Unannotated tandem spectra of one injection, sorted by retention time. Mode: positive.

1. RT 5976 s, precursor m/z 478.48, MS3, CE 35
283.181 9
419.352 100

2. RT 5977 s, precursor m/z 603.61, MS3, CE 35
247.124 41
255.337 18
263.274 20
265.117 30
272.913 26
274.118 30
279.144 14
319.103 79
339.586 21
341.400 93
403.718 15
493.908 40
529.579 19
574.811 56
593.325 100

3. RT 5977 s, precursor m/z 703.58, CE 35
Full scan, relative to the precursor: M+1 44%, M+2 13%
374.695 2
447.390 4
474.259 3
487.753 2
491.212 15
492.445 3
520.598 2
525.830 4
568.648 6
577.515 4
578.856 3
621.474 3
626.392 3
643.091 3
685.408 100
686.283 6

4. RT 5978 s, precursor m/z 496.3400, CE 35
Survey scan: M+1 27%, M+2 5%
184.011 100
184.990 10
478.411 78
479.385 62

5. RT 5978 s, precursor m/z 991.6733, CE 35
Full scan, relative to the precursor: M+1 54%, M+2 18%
478.345 51
496.273 100
510.345 13
679.383 14
932.453 3

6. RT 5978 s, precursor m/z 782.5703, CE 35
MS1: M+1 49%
262.247 31
385.071 31
421.197 30
451.429 17
463.045 100
478.554 37
496.341 49
580.953 20
615.304 68
664.703 44
732.754 28
746.092 67

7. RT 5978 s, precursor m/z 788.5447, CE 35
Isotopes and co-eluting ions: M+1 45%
603.519 100

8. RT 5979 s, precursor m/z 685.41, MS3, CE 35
221.153 13
264.696 88
314.200 23
501.955 23
502.637 83
503.316 12
516.729 25
626.096 100

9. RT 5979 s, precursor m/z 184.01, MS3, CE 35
59.930 8
85.921 100
124.980 21
166.029 6

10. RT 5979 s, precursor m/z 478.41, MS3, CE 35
162.910 17
164.061 4
180.950 2
239.161 7
283.415 5
296.438 2
419.359 100
420.315 85

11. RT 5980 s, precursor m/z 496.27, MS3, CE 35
184.110 87
273.218 3
398.698 3
478.494 100

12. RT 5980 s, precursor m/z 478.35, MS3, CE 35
419.477 100

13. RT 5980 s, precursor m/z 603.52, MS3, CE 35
227.458 48
249.059 12
263.360 21
265.648 46
267.191 14
285.347 70
341.260 100
455.201 23
567.943 20

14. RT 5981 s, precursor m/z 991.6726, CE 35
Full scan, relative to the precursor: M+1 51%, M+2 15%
478.487 17
496.262 100
510.493 4
679.309 23

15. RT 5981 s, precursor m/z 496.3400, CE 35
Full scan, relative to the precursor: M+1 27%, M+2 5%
183.994 100
185.003 9
478.397 81
479.396 52

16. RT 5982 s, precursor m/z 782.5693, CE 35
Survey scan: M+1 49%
231.136 35
243.980 17
262.058 81
262.952 19
350.776 17
383.303 21
468.509 52
470.543 27
478.447 34
496.433 47
522.789 17
526.570 21
530.303 100
531.320 66
635.847 20
658.567 17
662.895 21
663.808 19
665.629 47
738.781 32
747.432 31
764.801 75

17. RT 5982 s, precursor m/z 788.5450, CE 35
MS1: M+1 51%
603.514 100
684.513 2

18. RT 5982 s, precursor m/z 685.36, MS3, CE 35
318.993 48
516.490 25
626.405 100

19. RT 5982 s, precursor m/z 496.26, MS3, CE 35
183.958 65
296.309 3
478.415 100

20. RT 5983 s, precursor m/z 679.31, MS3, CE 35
478.616 14
496.399 100

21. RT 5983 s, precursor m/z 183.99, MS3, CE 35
59.967 5
71.017 2
85.933 100
124.839 55
165.914 8

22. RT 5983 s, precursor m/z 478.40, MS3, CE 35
162.926 7
180.933 3
283.412 11
419.231 100
420.397 26

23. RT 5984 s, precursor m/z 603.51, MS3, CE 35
178.861 21
193.162 21
245.641 15
263.322 18
265.333 100
319.192 25
402.939 17
574.868 13

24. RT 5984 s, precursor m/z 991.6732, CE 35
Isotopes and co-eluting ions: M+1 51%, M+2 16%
308.241 3
478.448 36
479.280 10
496.267 100
497.347 33
510.558 18
679.301 28
680.416 7
683.577 4
933.552 3

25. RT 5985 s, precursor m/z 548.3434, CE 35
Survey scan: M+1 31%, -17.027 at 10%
275.139 23
313.376 3
413.291 100

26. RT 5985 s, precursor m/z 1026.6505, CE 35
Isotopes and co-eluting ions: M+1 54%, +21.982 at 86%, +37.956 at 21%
316.202 89
462.119 60
495.248 82
570.547 23
924.924 100
991.989 77
1003.410 98

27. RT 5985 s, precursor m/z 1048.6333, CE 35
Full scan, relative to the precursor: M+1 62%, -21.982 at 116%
302.933 5
309.346 3
459.514 6
518.380 100
528.518 2
529.452 2
701.612 3
736.783 5
798.205 16

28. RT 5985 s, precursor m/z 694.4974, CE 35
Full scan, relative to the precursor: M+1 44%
607.321 5
663.312 100

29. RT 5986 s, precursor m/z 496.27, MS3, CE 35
184.089 100
232.580 2
376.733 2
478.484 83

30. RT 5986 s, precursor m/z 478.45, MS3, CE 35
283.394 4
419.301 100
420.157 12

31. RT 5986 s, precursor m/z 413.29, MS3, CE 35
174.951 13
257.348 2
313.317 100

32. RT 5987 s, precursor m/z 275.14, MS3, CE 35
157.043 3
175.029 100
229.114 28
257.050 56

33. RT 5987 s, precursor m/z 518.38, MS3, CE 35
459.315 100

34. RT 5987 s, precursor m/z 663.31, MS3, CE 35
495.196 3
551.261 41
607.295 100

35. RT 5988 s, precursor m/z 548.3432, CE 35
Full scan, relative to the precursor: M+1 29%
257.054 2
275.154 23
313.332 4
413.414 100

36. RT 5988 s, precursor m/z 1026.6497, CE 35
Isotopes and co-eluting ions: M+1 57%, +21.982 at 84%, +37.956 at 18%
549.558 39
683.484 100
1007.389 39

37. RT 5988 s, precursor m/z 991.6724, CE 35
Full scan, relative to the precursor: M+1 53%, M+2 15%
478.369 35
479.472 7
496.290 100
497.370 53
510.443 5
511.442 2
679.436 18
680.399 8
697.879 2
932.487 2

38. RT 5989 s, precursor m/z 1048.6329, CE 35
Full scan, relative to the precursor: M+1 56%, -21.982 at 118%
459.161 8
518.356 100
880.600 3

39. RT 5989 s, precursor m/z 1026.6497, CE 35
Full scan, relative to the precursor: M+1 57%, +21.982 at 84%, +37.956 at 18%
466.071 45
689.354 57
694.473 22
731.665 33
758.505 38
770.713 24
855.816 100
939.650 27

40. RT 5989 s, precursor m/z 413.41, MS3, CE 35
175.046 10
239.139 3
257.312 7
313.278 100

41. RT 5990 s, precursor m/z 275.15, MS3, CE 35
175.010 100
229.131 20
257.056 60

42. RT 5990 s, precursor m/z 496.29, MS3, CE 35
183.964 79
217.974 2
478.524 100

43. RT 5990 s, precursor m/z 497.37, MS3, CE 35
184.016 30
185.285 3
322.954 3
479.479 100

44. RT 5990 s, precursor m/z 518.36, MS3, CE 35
256.167 4
291.699 4
459.217 100

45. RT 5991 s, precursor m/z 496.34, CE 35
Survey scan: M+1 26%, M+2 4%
184.006 91
478.389 100

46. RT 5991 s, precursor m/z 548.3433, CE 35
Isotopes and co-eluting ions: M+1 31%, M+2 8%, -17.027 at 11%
275.071 19
313.356 3
413.311 100

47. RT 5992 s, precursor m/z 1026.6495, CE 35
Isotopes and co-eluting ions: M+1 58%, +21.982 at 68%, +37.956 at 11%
683.526 26
738.083 100
855.867 18
960.347 17
1008.757 55

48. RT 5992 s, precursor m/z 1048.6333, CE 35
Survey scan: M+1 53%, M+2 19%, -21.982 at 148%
459.220 12
518.370 100

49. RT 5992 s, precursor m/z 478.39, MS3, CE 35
162.887 3
180.953 2
283.399 3
419.364 100

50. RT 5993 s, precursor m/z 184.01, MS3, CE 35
59.886 15
70.892 5
85.948 100
124.939 52
166.103 9

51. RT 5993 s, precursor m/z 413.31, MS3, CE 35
175.016 13
239.148 3
257.336 5
313.373 100

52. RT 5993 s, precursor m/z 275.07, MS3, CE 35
100.881 4
156.995 4
175.016 100
229.116 38
257.035 62

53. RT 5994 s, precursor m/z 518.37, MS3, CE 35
459.304 100

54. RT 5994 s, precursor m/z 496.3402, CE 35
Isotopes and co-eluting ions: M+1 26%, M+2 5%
183.984 87
478.398 100

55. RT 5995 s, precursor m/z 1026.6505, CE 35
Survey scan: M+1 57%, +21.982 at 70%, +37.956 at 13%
296.324 44
625.991 54
811.373 33
816.877 33
885.332 26
924.009 12
949.696 100
967.864 64
1008.998 25

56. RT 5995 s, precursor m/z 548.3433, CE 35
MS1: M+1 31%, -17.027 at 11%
175.026 2
257.014 2
275.021 29
276.181 6
313.195 3
314.310 3
413.332 96
414.373 100
530.485 2
531.427 3

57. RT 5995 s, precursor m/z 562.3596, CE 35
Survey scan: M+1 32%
187.137 2
275.122 32
313.244 8
413.395 100
457.555 2
527.674 3
543.869 6
544.694 3

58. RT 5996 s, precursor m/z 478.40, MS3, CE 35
181.145 2
283.136 2
419.383 100

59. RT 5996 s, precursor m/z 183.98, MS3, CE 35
59.845 9
85.962 100
124.933 36
166.196 7

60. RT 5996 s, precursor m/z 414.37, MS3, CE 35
175.064 18
176.049 4
221.906 2
257.695 10
258.376 5
313.447 35
314.430 100
370.050 4

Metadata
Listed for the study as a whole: food metagenome, blank sample
Instrument: LTQ-FT (Thermo Fisher Scientific)
Sample: food: Bread; organism: food metagenome
Dataset: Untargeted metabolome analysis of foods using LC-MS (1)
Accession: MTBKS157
